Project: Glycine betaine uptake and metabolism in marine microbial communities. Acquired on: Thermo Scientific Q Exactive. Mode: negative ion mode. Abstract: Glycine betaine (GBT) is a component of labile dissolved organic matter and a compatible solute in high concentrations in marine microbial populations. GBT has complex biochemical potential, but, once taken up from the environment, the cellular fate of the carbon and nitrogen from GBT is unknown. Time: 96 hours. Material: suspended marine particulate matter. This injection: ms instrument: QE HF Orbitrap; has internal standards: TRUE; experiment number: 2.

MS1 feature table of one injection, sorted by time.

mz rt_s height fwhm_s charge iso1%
130.0400 567 2.7e5 22 - -
133.0396 567 7.0e4 9 - -
225.0891 567 6.2e4 7 - -
89.0133 567 5.7e4 5 - -
202.0729 567 5.6e4 9 - -
305.9768 567 5.3e4 11 - -
199.9699 567 4.6e4 21 - -
146.0350 567 4.5e4 7 - -
185.0823 567 4.0e4 6 - -
462.9897 568 8.3e4 17 - -
460.9926 568 5.7e4 16 - -
172.0067 568 5.5e4 7 - -
409.9864 568 4.9e4 5 - -
195.9756 569 4.5e5 20 - -
193.9786 569 3.3e5 22 - -
244.0826 569 2.8e5 12 - -
144.9690 569 1.4e5 21 - -
123.9482 569 1.1e5 23 - -
301.9827 569 1.1e5 23 - -
303.9798 569 1.0e5 21 - -
246.9822 569 7.4e4 18 - -
328.4846 569 6.6e4 8 - -
356.9832 569 6.5e4 21 - -
113.9227 569 6.4e4 15 - -
299.9858 569 5.6e4 11 - -
140.9748 570 4.5e5 15 - -
187.0969 570 3.6e5 13 - -
87.9714 570 3.3e5 22 - -
250.9764 570 7.5e4 22 - -
91.9655 570 4.6e4 9 - -
74.9390 571 2.9e5 24 - -
127.9423 571 5.2e4 13 - -
110.9249 572 4.8e5 46 - -
126.9025 572 2.1e5 42 - -
248.0533 572 1.2e5 46 - -
112.9220 573 3.6e5 57 - -
195.0437 573 6.7e4 13 - -
179.0343 574 7.3e4 13 - -
114.9192 574 9.2e4 28 - -
72.9919 574 8.4e4 38 - -
172.0621 574 8.3e4 15 - -
245.0859 574 6.0e4 12 - -
193.0501 574 4.4e4 8 - -
60.9829 575 6.7e5 8 - -
172.0276 575 7.1e4 22 - -
144.8687 576 6.1e5 12 - -
146.8658 576 5.8e5 18 - -
60.8694 576 3.2e5 11 - -
154.0170 576 2.6e5 9 - -
167.0124 576 2.5e5 14 - -
148.8628 576 1.8e5 70 - -
232.9244 576 7.2e4 7 - -
134.8936 577 8.9e5 12 - -
134.8826 577 6.2e5 8 - -
136.8906 577 2.9e5 10 - -
92.9587 577 2.1e5 59 - -
98.9728 577 1.6e5 37 - -
108.9363 577 1.2e5 11 - -
152.8827 577 1.1e5 6 - -
268.8011 577 1.1e5 4 - -
94.9559 577 9.3e4 10 - -
61.0035 578 8.2e5 6 - -
60.9799 578 6.2e5 5 - -
208.9342 578 2.6e5 8 - -
150.8857 578 1.1e5 7 - -
164.0343 578 1.1e5 7 - -
210.9313 578 1.1e5 8 - -
179.8596 578 8.9e4 10 - -
215.0324 579 3.5e5 7 - -
159.9045 579 2.7e5 6 - -
257.9391 579 2.1e5 10 - -
164.8385 579 1.4e5 4 - -
74.0235 579 1.1e5 9 - -
100.0029 579 9.9e4 8 - -
88.0391 579 6.5e4 9 - -
60.9666 580 7.3e5 9 - -
61.0173 580 4.2e5 5 - -
171.8306 580 3.5e5 6 - -
61.0268 580 2.6e5 19 - -
182.9294 580 2.5e5 5 - -
60.9736 580 2.0e5 11 - -
74.9606 580 1.4e5 9 - -
217.0294 580 1.3e5 6 - -
128.0343 580 6.7e4 11 - -
168.8355 581 8.2e5 6 - -
172.8294 581 7.0e5 7 - -
60.8696 581 6.7e5 9 - -
169.8332 581 6.0e5 6 - -
167.8359 581 5.2e5 7 - -
174.8280 581 2.4e5 9 - -
112.9981 581 2.2e5 94 - -
123.9010 583 4.9e5 18 - -
143.1068 583 3.9e5 35 - -
61.0050 583 2.6e5 8 - -
116.9333 583 2.1e5 81 - -
91.0209 584 5.0e5 70 - -
145.0510 584 4.2e5 29 - -
121.0508 584 2.8e5 8 - -
125.8990 584 2.0e5 12 - -
175.0617 584 2.0e5 7 - -
187.0611 584 1.5e5 7 - -
148.9610 585 1.2e5 9 - -
116.9274 586 3.2e5 7 - -
73.0283 587 4.1e5 74 - -
89.0232 587 1.6e5 21 - -
78.9176 587 1.3e5 7 - -
115.0753 588 5.0e5 274 - -
171.1383 588 2.9e5 105 - -
238.9484 588 1.8e5 11 - -
88.0028 588 1.7e5 53 - -
60.8697 589 8.4e5 6 - -
156.9422 589 1.4e5 8 - -
117.0182 589 1.3e5 14 - -
121.0284 590 4.4e5 42 - -
129.0911 590 2.3e5 34 - -
227.9698 591 2.1e5 22 - -
275.0751 591 1.8e5 12 - -
215.0739 591 1.6e5 43 - -
101.0232 591 1.4e5 26 - -
346.8719 592 6.5e5 12 - -
348.8700 592 5.4e5 4 - -
289.0698 592 3.6e5 10 - -
61.0271 592 3.4e5 17 - -
227.9728 592 2.3e5 38 - -
291.0670 592 1.8e5 7 - -
78.9176 592 1.6e5 8 - -
92.0494 592 1.4e5 19 - -
100.0029 592 1.2e5 7 - -
82.0398 594 5.3e5 6 - -
163.0617 594 4.8e5 10 - -
134.0350 594 4.4e5 8 - -
171.0668 594 4.1e5 7 - -
82.0286 594 3.4e5 8 - -
175.0618 594 3.0e5 6 - -
99.0188 594 2.6e5 6 - -
95.0239 594 2.6e5 9 - -
173.0822 594 2.1e5 5 - -
96.0556 594 1.9e5 6 - -
146.0715 594 1.2e5 7 - -
65.0133 595 5.1e5 6 - -
68.0130 595 3.9e5 10 - -
60.9565 595 3.1e5 21 - -
186.0779 595 2.8e5 14 - -
191.0559 595 1.9e5 12 - -
72.0079 595 1.5e5 10 - -
91.0290 596 7.1e5 8 - -
131.0353 596 5.3e5 6 - -
148.0507 596 4.6e5 7 - -
105.0446 596 3.9e5 7 - -
118.0399 596 3.8e5 7 - -
95.9790 596 1.7e5 28 - -
135.0554 596 1.6e5 5 - -
119.0239 596 1.2e5 5 - -
92.0242 597 5.3e5 6 - -
136.0506 597 4.5e5 6 - -
121.0508 597 4.5e5 7 - -
120.0556 597 4.4e5 9 - -
122.0348 597 3.8e5 7 - -
150.0663 597 3.8e5 9 - -
130.0400 597 3.6e5 11 - -
133.0509 597 3.5e5 8 - -
157.0511 597 3.2e5 10 - -
124.0505 597 2.7e5 11 - -
147.0666 597 2.7e5 13 - -
81.0446 597 2.7e5 6 - -
162.0665 597 2.5e5 12 - -
138.0663 597 2.4e5 7 - -
149.0452 597 2.3e5 11 - -
110.0348 597 2.1e5 11 - -
203.0922 597 2.0e5 18 - -
172.9761 597 1.9e5 22 - -
198.0779 597 1.5e5 6 - -
100.0393 598 1.2e5 42 - -
141.0003 598 1.1e5 20 - -
166.0535 599 5.9e5 69 - -
129.0183 600 8.6e5 14 - -
60.9793 600 3.0e5 27 - -
71.0126 601 9.0e5 15 - -
85.0283 601 3.3e5 11 - -
60.9787 601 2.9e5 24 - -
60.9728 601 1.7e5 10 - -
172.9574 601 1.2e5 6 - -
87.0439 602 5.2e5 157 - -
102.0549 602 1.9e5 53 - -
80.9156 602 1.5e5 4 - -
414.1631 605 2.4e5 17 - -
162.9593 605 1.1e5 11 - -
103.9978 606 1.8e5 45 - -
87.0188 606 1.7e5 31 - -
72.0079 606 1.3e5 8 - -
61.0167 607 8.6e5 8 - -
210.0590 607 1.2e5 11 - -
167.0567 608 1.5e5 8 - -
170.8325 608 1.5e5 7 - -
145.0510 609 6.7e5 6 - -
111.0552 609 2.8e5 10 - -
95.0239 609 2.7e5 11 - -
74.0235 609 2.0e5 13 - -
80.9155 611 1.7e5 9 - -
157.0116 611 1.1e5 15 - -
